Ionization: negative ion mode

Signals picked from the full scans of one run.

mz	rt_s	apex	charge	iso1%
1442.227	317	2.9e2	1	70
949.170	317	2.8e2	1	37
947.182	317	2.6e2	-	-
970.257	317	1.5e2	-	-
463.454	317	1.2e2	-	-
463.635	317	1.1e2	-	-
462.749	318	2.4e3	-	-
462.604	318	2.3e3	-	-
465.105	318	6.4e2	-	-
542.057	318	4.1e2	1	23
466.100	318	2.1e2	-	-
845.242	318	1.3e2	1	37
963.161	318	1.1e2	-	-
951.154	318	9.4e1	-	-
561.018	318	4.6e2	1	31
1441.230	318	1.7e2	-	-
1446.219	318	1.1e2	1	53
478.090	319	1.5e3	1	21
781.307	320	9.6e1	-	-
821.325	321	2.6e2	1	47
837.325	322	9.8e1	-	-
591.172	326	2.4e3	1	31
736.099	326	1.5e2	1	38
691.102	326	1.2e2	1	34
508.102	344	2.8e2	1	24
492.108	344	2.5e2	-	-
591.172	345	2.4e3	1	33
367.112	345	1.0e2	-	-
736.099	346	2.5e2	1	36
691.103	346	1.1e2	1	43
367.108	346	9.3e1	-	-
807.314	347	2.3e2	1	55
464.109	353	5.3e2	1	23
430.124	358	1.6e2	-	-
576.040	359	1.9e2	-	-
480.110	360	2.9e2	-	-
1011.150	360	1.8e2	-	-
979.192	360	1.1e2	1	48
478.100	360	4.6e3	-	-
477.086	360	4.5e3	-	-
